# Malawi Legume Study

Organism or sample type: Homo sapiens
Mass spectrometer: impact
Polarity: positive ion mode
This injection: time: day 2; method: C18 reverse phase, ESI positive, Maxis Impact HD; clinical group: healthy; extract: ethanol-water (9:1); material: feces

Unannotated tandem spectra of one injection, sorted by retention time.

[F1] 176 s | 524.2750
Small peaks [<10%]: m/z 156.0646, 325.1146
Mid-size peaks [10-50%]: m/z 128.1053, 145.0281, 177.0541, 178.0581, 204.1041, 348.2298, 378.2389
Big peaks [>50%]: m/z 524.2753

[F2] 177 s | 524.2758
Mid-size peaks [10-50%]: m/z 128.1083, 145.0275, 275.1752, 338.0946, 348.2271, 378.2414, 521.1645
Big peaks [>50%]: m/z 147.0453, 177.0558, 524.2759

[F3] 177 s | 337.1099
Small peaks [<10%]: m/z 87.0674, 120.0619, 139.0530, 231.1133, 265.9171, 303.0749, 310.9330, 312.0387
Mid-size peaks [10-50%]: m/z 331.2090
Big peaks [>50%]: m/z 337.1063

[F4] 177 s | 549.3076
Mid-size peaks [10-50%]: m/z 145.0335, 155.1179, 266.0886, 303.0525, 472.0525, 546.2651, 547.2499, 547.6337
Big peaks [>50%]: m/z 265.0832, 549.3091

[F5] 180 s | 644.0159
Mid-size peaks [10-50%]: m/z 136.8305, 157.0887, 184.0093, 315.1163, 323.0259, 342.2330, 357.2394, 641.0115, 641.2515
Big peaks [>50%]: m/z 644.0096

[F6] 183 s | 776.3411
Mid-size peaks [10-50%]: m/z 146.0623, 147.0448, 162.0595, 177.0557, 204.0997, 292.2065, 438.2452, 445.1064, 622.0411
Big peaks [>50%]: m/z 776.3334

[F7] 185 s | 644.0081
Small peaks [<10%]: m/z 342.1917, 479.4265, 497.0750, 528.7609, 595.1237, 640.8839, 641.0062
Mid-size peaks [10-50%]: m/z 485.5897, 577.1111
Big peaks [>50%]: m/z 644.0103

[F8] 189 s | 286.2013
Small peaks [<10%]: m/z 195.1416, 210.1138, 231.0653
Mid-size peaks [10-50%]: m/z 85.0273, 123.0945, 227.1274, 261.9370, 271.9691, 274.1349
Big peaks [>50%]: m/z 286.1990

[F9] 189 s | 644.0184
Mid-size peaks [10-50%]: m/z 174.0841, 330.0664, 407.9729, 417.0016, 417.7592, 533.5992, 590.1655, 609.1450, 642.2703
Big peaks [>50%]: m/z 644.0092

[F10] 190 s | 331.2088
Small peaks [<10%]: m/z 99.0484, 123.1156, 149.0609, 154.0645, 179.1551, 187.0239, 196.0740, 199.0768
Mid-size peaks [10-50%]: m/z 329.1935
Big peaks [>50%]: m/z 331.2093

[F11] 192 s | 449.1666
Small peaks [<10%]: m/z 162.0550, 163.0400, 265.1517, 291.0172, 291.0958, 413.0974, 446.1464, 447.1807
Mid-size peaks [10-50%]: m/z 145.0339
Big peaks [>50%]: m/z 449.1679

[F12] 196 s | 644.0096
Small peaks [<10%]: m/z 75.9006, 299.1425, 363.2475, 371.0780, 538.6259, 539.6490, 591.2462, 602.0306, 641.0220
Big peaks [>50%]: m/z 644.0116

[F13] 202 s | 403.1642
Small peaks [<10%]: m/z 125.0119, 136.0609, 184.0771, 185.1333, 198.9494, 236.9900, 246.9209, 336.0820, 378.9114
Big peaks [>50%]: m/z 403.1653

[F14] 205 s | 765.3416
Mid-size peaks [10-50%]: m/z 174.0838, 283.1463, 344.1658, 520.2077, 552.3133, 640.2536, 746.8220, 763.3248, 765.3373
Big peaks [>50%]: m/z 519.1966

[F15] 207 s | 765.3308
Small peaks [<10%]: m/z 433.1692, 482.5234
Mid-size peaks [10-50%]: m/z 225.1422, 343.1655, 346.2372, 464.2142, 520.1958, 763.3429, 765.3325
Big peaks [>50%]: m/z 519.1986

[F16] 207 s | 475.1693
Small peaks [<10%]: m/z 185.0711, 199.1249, 225.1016, 240.1228, 258.1404, 271.1512
Mid-size peaks [10-50%]: m/z 212.1355, 300.1396
Big peaks [>50%]: m/z 299.1404, 475.1700

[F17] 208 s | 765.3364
Mid-size peaks [10-50%]: m/z 162.0544, 177.0474, 344.1666, 465.2216, 520.1939, 641.2634, 763.3230
Big peaks [>50%]: m/z 343.1638, 519.1937, 765.3375

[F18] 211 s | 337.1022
Small peaks [<10%]: m/z 114.1302, 134.0171, 147.0381, 179.0795, 199.0423, 222.0717, 229.0098, 234.0993, 255.0728
Big peaks [>50%]: m/z 337.1058

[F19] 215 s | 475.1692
Small peaks [<10%]: m/z 187.1404, 212.1319, 225.1022, 259.1258, 299.0666, 301.1442, 460.1000
Mid-size peaks [10-50%]: m/z 300.1446, 475.1703
Big peaks [>50%]: m/z 299.1398

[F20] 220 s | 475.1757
Small peaks [<10%]: m/z 136.0627, 167.0582, 225.1061
Mid-size peaks [10-50%]: m/z 211.1224, 239.1176, 300.1392, 301.1566, 348.1712, 475.1758
Big peaks [>50%]: m/z 299.1379

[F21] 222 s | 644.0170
Small peaks [<10%]: m/z 152.9736, 157.0994, 159.1125, 166.0940, 353.1125, 399.0702, 449.1388, 525.0780, 561.0950
Big peaks [>50%]: m/z 644.0076

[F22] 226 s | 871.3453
Small peaks [<10%]: m/z 339.0942, 571.7012, 743.7484, 787.4578, 869.3214
Mid-size peaks [10-50%]: m/z 177.0536, 595.2055, 808.2325, 868.3774
Big peaks [>50%]: m/z 871.3555

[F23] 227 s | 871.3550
Small peaks [<10%]: m/z 147.0409, 219.1364, 301.2074, 326.1147, 618.1500, 622.0354, 685.1885, 725.6212, 746.3264
Big peaks [>50%]: m/z 871.3559

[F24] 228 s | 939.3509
Small peaks [<10%]: m/z 243.1156, 477.1769, 497.1341, 778.2893
Mid-size peaks [10-50%]: m/z 207.0681, 299.0848, 300.1395, 475.1700, 777.2909
Big peaks [>50%]: m/z 299.1396

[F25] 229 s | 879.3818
Mid-size peaks [10-50%]: m/z 145.0289, 324.0941, 411.1933, 439.1883, 440.1957, 616.2367
Big peaks [>50%]: m/z 177.0540, 323.0902, 615.2291, 879.3892

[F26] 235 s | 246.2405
Big peaks [>50%]: m/z 88.0762, 106.0854, 143.1052, 190.9930, 215.1517, 219.0107, 222.0826, 225.0309, 229.0735, 235.0193

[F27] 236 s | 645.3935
Big peaks [>50%]: m/z 226.1544, 415.3117, 419.7345, 433.3330, 470.3452, 522.2568, 530.8291, 588.3117, 591.3523, 609.3748

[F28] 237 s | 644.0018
Small peaks [<10%]: m/z 213.0938, 485.1486, 555.2219, 591.3628, 609.3519
Mid-size peaks [10-50%]: m/z 328.0809, 431.3206, 433.3344, 641.0096
Big peaks [>50%]: m/z 644.0087

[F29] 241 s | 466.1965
Mid-size peaks [10-50%]: m/z 158.1054, 253.1924, 285.1196, 392.1553, 406.1693, 407.1817, 427.2516, 451.1727, 464.1930
Big peaks [>50%]: m/z 466.1917

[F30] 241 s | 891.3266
Mid-size peaks [10-50%]: m/z 299.1360, 327.0816, 353.1584, 405.2690, 412.2095, 782.2753, 887.5895
Big peaks [>50%]: m/z 297.1243, 583.2573, 584.2599

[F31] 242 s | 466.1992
Small peaks [<10%]: m/z 213.1108, 285.1243, 286.0970, 286.1268, 319.1343, 331.1230, 436.1365, 451.1725
Mid-size peaks [10-50%]: m/z 406.1740
Big peaks [>50%]: m/z 466.1990

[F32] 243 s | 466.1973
Small peaks [<10%]: m/z 293.2160, 316.0914
Mid-size peaks [10-50%]: m/z 200.0939, 209.1143, 240.9004, 431.2612, 431.7704, 445.1527, 464.2874
Big peaks [>50%]: m/z 466.1990

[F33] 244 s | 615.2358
Small peaks [<10%]: m/z 284.1292, 367.2932, 421.3347
Mid-size peaks [10-50%]: m/z 145.0282, 179.0604, 419.3185, 439.1914, 440.1943
Big peaks [>50%]: m/z 177.0567, 615.2332

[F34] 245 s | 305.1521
Small peaks [<10%]: m/z 93.0684
Mid-size peaks [10-50%]: m/z 157.1011, 158.9942, 177.0077, 191.1110, 222.0956, 224.1264, 271.9732, 287.1408
Big peaks [>50%]: m/z 305.1505

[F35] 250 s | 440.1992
Small peaks [<10%]: m/z 149.0584, 178.0567, 229.0817, 265.0549, 308.0763, 325.1041, 351.0875, 422.1652
Mid-size peaks [10-50%]: m/z 145.0298
Big peaks [>50%]: m/z 177.0543

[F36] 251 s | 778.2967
Small peaks [<10%]: m/z 241.1383, 243.1119
Mid-size peaks [10-50%]: m/z 271.1481, 285.1253, 300.1444, 303.1324, 475.1735, 601.2665, 602.2710
Big peaks [>50%]: m/z 299.1390

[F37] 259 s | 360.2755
Small peaks [<10%]: m/z 137.1355, 144.0988, 160.9207, 197.1449, 204.9378, 257.1322, 264.1533, 358.2532
Mid-size peaks [10-50%]: m/z 85.0273
Big peaks [>50%]: m/z 360.2788

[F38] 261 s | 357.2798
Small peaks [<10%]: m/z 135.1154, 174.1455, 193.1222, 201.1657, 247.1684, 275.2031, 355.2561
Mid-size peaks [10-50%]: m/z 85.0281, 177.1281
Big peaks [>50%]: m/z 357.2822

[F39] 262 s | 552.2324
Mid-size peaks [10-50%]: m/z 395.2259, 414.2410, 431.2477, 493.1920, 494.1959, 511.2001, 530.2157, 531.2181
Big peaks [>50%]: m/z 413.2355, 529.2138

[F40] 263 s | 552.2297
Mid-size peaks [10-50%]: m/z 395.2304, 413.2378, 431.2487, 493.1921, 511.2031, 512.2064, 530.2236, 531.2206, 552.2292
Big peaks [>50%]: m/z 529.2114

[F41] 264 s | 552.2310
Small peaks [<10%]: m/z 414.2348, 512.2001
Mid-size peaks [10-50%]: m/z 395.2278, 413.2368, 431.2479, 493.1947, 511.2088, 530.2173, 531.2216
Big peaks [>50%]: m/z 529.2158

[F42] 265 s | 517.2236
Small peaks [<10%]: m/z 115.0731, 140.0722, 160.9451, 185.9945, 231.1133, 235.0134, 437.2649, 500.3231
Mid-size peaks [10-50%]: m/z 517.2241
Big peaks [>50%]: m/z 142.9389

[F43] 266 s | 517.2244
Small peaks [<10%]: m/z 85.0628, 162.1162, 315.1930, 443.7757
Mid-size peaks [10-50%]: m/z 160.9488, 299.1432, 357.2827, 448.6758
Big peaks [>50%]: m/z 142.9381, 517.2205

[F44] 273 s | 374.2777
Small peaks [<10%]: m/z 145.1015, 213.1643, 245.1547, 254.2033, 337.2536, 357.2715, 374.2783
Mid-size peaks [10-50%]: m/z 239.1808, 356.2675
Big peaks [>50%]: m/z 355.2636

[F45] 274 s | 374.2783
Small peaks [<10%]: m/z 159.1179, 213.1656, 239.1785, 245.1532, 254.2037, 273.1833, 337.2525, 374.2786
Mid-size peaks [10-50%]: m/z 356.2672
Big peaks [>50%]: m/z 355.2633

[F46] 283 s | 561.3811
Mid-size peaks [10-50%]: m/z 141.0178, 173.1338, 213.1667, 255.2127, 283.2314, 368.3403, 383.3347, 385.3438, 544.3736
Big peaks [>50%]: m/z 367.3376

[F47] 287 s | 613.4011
Small peaks [<10%]: m/z 402.3470, 560.3599
Mid-size peaks [10-50%]: m/z 141.0181, 255.2099, 365.3189, 384.3343, 401.3416, 559.3651, 577.3801
Big peaks [>50%]: m/z 383.3339

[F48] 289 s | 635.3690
Small peaks [<10%]: m/z 165.0913, 199.0229, 297.1192, 345.1420, 429.1614, 460.3399, 461.3619, 477.3636
Big peaks [>50%]: m/z 459.3448, 635.3761

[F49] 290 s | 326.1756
Mid-size peaks [10-50%]: m/z 83.0853, 98.9762, 116.9878, 170.9962, 208.9948, 232.9979, 251.0075, 299.1570, 317.1680
Big peaks [>50%]: m/z 326.1784

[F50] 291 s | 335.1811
Mid-size peaks [10-50%]: m/z 147.1123, 150.0607, 168.0482, 181.0848, 229.0875, 287.0861, 326.1725
Big peaks [>50%]: m/z 243.9168, 271.2465, 335.1840

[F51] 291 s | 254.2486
Small peaks [<10%]: m/z 79.0542, 161.1317, 181.1615, 212.2305
Mid-size peaks [10-50%]: m/z 224.2355, 229.7851, 235.9451, 236.2471, 238.9004
Big peaks [>50%]: m/z 254.2505

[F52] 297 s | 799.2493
Mid-size peaks [10-50%]: m/z 299.1394, 329.1176, 337.0880, 361.1060, 623.2234, 642.2271, 650.1921, 799.2469
Big peaks [>50%]: m/z 355.0984, 641.2294

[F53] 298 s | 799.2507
Small peaks [<10%]: m/z 299.1451, 337.0827, 343.0979, 356.0977, 471.7377, 643.2267, 645.2606
Mid-size peaks [10-50%]: m/z 642.2319
Big peaks [>50%]: m/z 355.0959, 641.2305

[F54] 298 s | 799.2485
Small peaks [<10%]: m/z 338.0880, 361.1255
Mid-size peaks [10-50%]: m/z 337.0823, 356.0995, 623.2171, 624.2270, 642.2332, 643.2308
Big peaks [>50%]: m/z 355.0974, 641.2265

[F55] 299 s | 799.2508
Small peaks [<10%]: m/z 641.3021
Mid-size peaks [10-50%]: m/z 299.1375, 337.0883, 343.1013, 356.1007, 623.2176, 642.2314, 799.2446
Big peaks [>50%]: m/z 355.0966, 641.2267

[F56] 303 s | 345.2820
Small peaks [<10%]: m/z 109.0983, 183.1745, 240.2344, 333.7556, 343.1723
Mid-size peaks [10-50%]: m/z 86.0306, 144.1019, 285.2177, 345.2863
Big peaks [>50%]: m/z 85.0283

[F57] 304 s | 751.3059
Small peaks [<10%]: m/z 298.0616, 300.1424, 489.1467, 507.0082, 749.2225
Mid-size peaks [10-50%]: m/z 299.1396, 437.1326, 438.1953, 462.2102
Big peaks [>50%]: m/z 437.1953

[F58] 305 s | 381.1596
Mid-size peaks [10-50%]: m/z 113.0215, 171.0735, 177.1676, 227.1153, 253.1451, 284.1315, 300.1470
Big peaks [>50%]: m/z 85.0284, 293.1403, 299.1371

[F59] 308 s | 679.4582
Small peaks [<10%]: m/z 389.0812, 462.4540, 580.0637
Mid-size peaks [10-50%]: m/z 299.1312, 353.4298, 538.5372, 622.0316, 640.1174, 677.3858
Big peaks [>50%]: m/z 679.4596

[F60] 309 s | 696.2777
Big peaks [>50%]: m/z 180.0996, 241.1349, 270.1274, 366.1540, 409.1418, 530.1973, 561.2420, 617.2308, 623.5761, 635.2418

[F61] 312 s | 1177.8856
Small peaks [<10%]: m/z 339.2690, 359.2860, 376.2970, 783.2802, 787.5986
Mid-size peaks [10-50%]: m/z 358.2835, 375.2894, 785.5928, 786.6006
Big peaks [>50%]: m/z 357.2794

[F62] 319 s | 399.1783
Mid-size peaks [10-50%]: m/z 203.1766, 306.2754, 351.1974, 365.3188, 366.3085, 366.9996, 376.9980, 383.3336, 384.3178
Big peaks [>50%]: m/z 399.1770

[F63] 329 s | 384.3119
Big peaks [>50%]: m/z 79.0542, 85.0285, 326.1943, 331.2324, 348.2926, 366.3078, 367.3427, 373.8151, 382.2466, 382.2993

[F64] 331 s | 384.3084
Small peaks [<10%]: m/z 130.0890, 163.9162, 184.1763, 205.1936, 221.1517, 331.0884, 361.2372
Mid-size peaks [10-50%]: m/z 382.2988
Big peaks [>50%]: m/z 85.0272, 384.3110

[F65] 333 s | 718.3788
Small peaks [<10%]: m/z 146.0799, 253.1346, 268.0547, 299.1429, 656.2043
Mid-size peaks [10-50%]: m/z 134.0562, 370.0810, 388.1028, 700.3616
Big peaks [>50%]: m/z 718.3768

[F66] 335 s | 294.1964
Small peaks [<10%]: m/z 95.0832, 167.0217, 278.2520
Mid-size peaks [10-50%]: m/z 112.0281, 121.0342, 223.0455, 236.2360, 275.1507
Big peaks [>50%]: m/z 203.1128, 294.1981

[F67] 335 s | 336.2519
Small peaks [<10%]: m/z 83.0866, 135.0307, 136.9357, 215.0382, 255.9177, 261.0663, 296.1659, 297.2061
Mid-size peaks [10-50%]: m/z 277.1023
Big peaks [>50%]: m/z 336.2506

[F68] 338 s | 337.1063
Big peaks [>50%]: m/z 125.0236, 163.1216, 261.1041, 267.0616, 277.1341, 317.1773, 320.3039, 323.3205, 329.1848, 335.1924

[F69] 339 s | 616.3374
Mid-size peaks [10-50%]: m/z 243.9393, 245.9382, 393.9726, 413.9773, 477.9877, 540.0031, 598.3361
Big peaks [>50%]: m/z 188.0923, 313.2759, 532.3015

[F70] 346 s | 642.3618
Mid-size peaks [10-50%]: m/z 339.2880, 559.3102, 575.3057, 598.3213, 616.3328
Big peaks [>50%]: m/z 188.0898, 539.2785, 557.2929, 624.3488, 642.3709

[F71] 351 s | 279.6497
Mid-size peaks [10-50%]: m/z 125.0004, 149.0141, 167.0465, 180.9609, 198.9696, 216.9784, 228.9783
Big peaks [>50%]: m/z 86.0959, 104.1085, 184.0756

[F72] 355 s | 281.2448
Mid-size peaks [10-50%]: m/z 93.0694, 159.9310, 165.1349, 198.9642, 240.0954, 268.1679, 271.1401
Big peaks [>50%]: m/z 104.1053, 184.0757, 216.9789

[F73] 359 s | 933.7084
Small peaks [<10%]: m/z 261.1023, 319.1959, 338.2097, 373.2263, 637.4637
Mid-size peaks [10-50%]: m/z 337.2050, 356.2198, 636.4619
Big peaks [>50%]: m/z 355.2170, 635.4571

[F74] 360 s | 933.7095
Small peaks [<10%]: m/z 299.1429, 908.0560
Mid-size peaks [10-50%]: m/z 319.1955, 337.2074, 356.2200, 373.2276, 636.4632, 637.4650
Big peaks [>50%]: m/z 355.2158, 635.4575

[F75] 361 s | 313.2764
Small peaks [<10%]: m/z 85.1039, 123.1173, 125.1245, 211.0972
Mid-size peaks [10-50%]: m/z 95.0839, 149.0601, 239.2341, 287.1055, 296.2928
Big peaks [>50%]: m/z 313.2776

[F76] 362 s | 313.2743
Small peaks [<10%]: m/z 81.0683, 84.0799, 156.0406, 225.9244, 275.1557, 295.2154
Mid-size peaks [10-50%]: m/z 149.0594, 257.2523, 294.2374
Big peaks [>50%]: m/z 313.2731

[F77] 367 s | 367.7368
Mid-size peaks [10-50%]: m/z 152.0855, 157.8786, 172.9588, 239.1258, 257.1463, 286.1603, 293.1625
Big peaks [>50%]: m/z 184.0745, 275.1532, 277.1512

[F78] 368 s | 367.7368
Mid-size peaks [10-50%]: m/z 125.0008, 136.9312, 180.9558, 257.1381, 276.8519
Big peaks [>50%]: m/z 184.0744, 275.1474, 277.1560, 286.1561, 293.1622

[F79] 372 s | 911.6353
Small peaks [<10%]: m/z 253.1981, 689.6223, 868.8896
Mid-size peaks [10-50%]: m/z 184.0760, 459.2422, 496.3519, 515.8199, 516.8005, 907.4337
Big peaks [>50%]: m/z 911.6313

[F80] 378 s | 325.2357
Small peaks [<10%]: m/z 95.0853, 192.7812, 264.1304, 264.2679, 276.0114, 306.2791, 307.2882, 323.2546
Mid-size peaks [10-50%]: m/z 323.2294
Big peaks [>50%]: m/z 325.2376

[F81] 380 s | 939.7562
Small peaks [<10%]: m/z 321.2105, 340.2259, 358.2368, 641.4915
Mid-size peaks [10-50%]: m/z 339.2223, 345.2398, 357.2331, 375.2437, 640.4918
Big peaks [>50%]: m/z 639.4885

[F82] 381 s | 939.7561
Small peaks [<10%]: m/z 340.2241, 641.4956
Mid-size peaks [10-50%]: m/z 321.2115, 339.2222, 345.2383, 357.2332, 358.2364, 375.2436, 640.4929
Big peaks [>50%]: m/z 639.4890

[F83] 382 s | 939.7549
Small peaks [<10%]: m/z 321.2101, 340.2252, 345.2437
Mid-size peaks [10-50%]: m/z 339.2219, 357.2315, 358.2371, 375.2439, 640.4936, 641.4785
Big peaks [>50%]: m/z 639.4891

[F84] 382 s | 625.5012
Small peaks [<10%]: m/z 245.9384, 247.9343, 287.9484, 323.2534, 326.2371, 540.0055, 558.0220
Mid-size peaks [10-50%]: m/z 325.2364, 623.0328
Big peaks [>50%]: m/z 622.0297

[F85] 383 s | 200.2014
Small peaks [<10%]: m/z 83.0855, 145.0988, 156.0794, 167.0208, 177.9623, 181.1646, 185.0644
Mid-size peaks [10-50%]: m/z 84.0801
Big peaks [>50%]: m/z 200.2031

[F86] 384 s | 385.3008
Big peaks [>50%]: m/z 109.1083, 201.1664, 250.8639, 251.9591, 285.1345, 321.2067, 325.2335, 346.2309, 348.3220, 357.2333

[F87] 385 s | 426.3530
Small peaks [<10%]: m/z 86.0325, 111.1147, 339.2375, 367.2842, 375.2441, 407.3417, 424.2722
Mid-size peaks [10-50%]: m/z 85.0276, 424.3414
Big peaks [>50%]: m/z 426.3593

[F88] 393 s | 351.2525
Small peaks [<10%]: m/z 185.0786, 193.0975, 260.9935, 271.3022, 287.1542, 320.0258, 320.2068, 331.3196, 349.1490
Big peaks [>50%]: m/z 351.2510

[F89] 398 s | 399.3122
Small peaks [<10%]: m/z 118.9226, 250.0488, 277.1439, 310.1548, 334.1076, 342.2758, 378.0818, 397.3174
Mid-size peaks [10-50%]: m/z 85.0262
Big peaks [>50%]: m/z 399.3120

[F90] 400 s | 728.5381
Small peaks [<10%]: m/z 243.1449, 375.2611, 552.4028
Mid-size peaks [10-50%]: m/z 337.2067, 374.7608, 378.2706, 551.3992, 551.9008
Big peaks [>50%]: m/z 374.2594, 377.2675

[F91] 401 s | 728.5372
Small peaks [<10%]: m/z 243.1449, 337.2067, 375.2627, 552.4009
Mid-size peaks [10-50%]: m/z 374.2598, 374.7612, 378.2697, 551.3983, 551.9012
Big peaks [>50%]: m/z 377.2672

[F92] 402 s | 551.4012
Mid-size peaks [10-50%]: m/z 184.0706, 197.1224, 243.1404, 337.2079, 371.1898, 371.2309, 372.2291, 374.7624, 548.3745
Big peaks [>50%]: m/z 374.2581

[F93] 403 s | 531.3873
Small peaks [<10%]: m/z 157.1016, 164.0071, 195.0035, 196.1119, 329.2101, 358.1714, 378.2267, 405.2410, 473.2538
Big peaks [>50%]: m/z 531.3859

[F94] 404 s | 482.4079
Mid-size peaks [10-50%]: m/z 283.1795, 310.3054, 313.2723, 339.2920, 343.3077, 464.3188, 480.3412
Big peaks [>50%]: m/z 104.1093, 341.3041, 342.3091

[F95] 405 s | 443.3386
Small peaks [<10%]: m/z 147.0873, 182.9508, 321.2084, 337.2141, 338.2097, 341.2067, 409.2172, 441.3200
Mid-size peaks [10-50%]: m/z 377.2659
Big peaks [>50%]: m/z 443.3360

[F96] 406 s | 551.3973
Small peaks [<10%]: m/z 149.0127, 243.1463, 319.1954, 338.2109, 355.2151
Mid-size peaks [10-50%]: m/z 197.1225, 337.2074, 374.7601, 375.2660
Big peaks [>50%]: m/z 374.2581

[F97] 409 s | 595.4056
Small peaks [<10%]: m/z 104.0977, 176.9919, 339.1866, 415.2123, 415.2407
Mid-size peaks [10-50%]: m/z 318.1822, 336.1921, 339.2936
Big peaks [>50%]: m/z 317.1780, 335.1920

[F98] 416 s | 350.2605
Small peaks [<10%]: m/z 99.0202, 231.1086, 295.1965
Mid-size peaks [10-50%]: m/z 112.0281, 131.0017, 149.0123, 223.0494, 231.1415, 331.2188
Big peaks [>50%]: m/z 350.2599

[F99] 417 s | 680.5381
Small peaks [<10%]: m/z 112.0286, 223.0495, 231.1447, 331.2174, 350.7615, 515.3986, 515.9001
Mid-size peaks [10-50%]: m/z 350.2590, 354.2714
Big peaks [>50%]: m/z 353.2674

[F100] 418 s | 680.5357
Small peaks [<10%]: m/z 112.0281, 231.1452, 350.7617, 515.4012, 515.9018, 516.3998, 538.5203
Mid-size peaks [10-50%]: m/z 350.2616, 354.2692
Big peaks [>50%]: m/z 353.2680
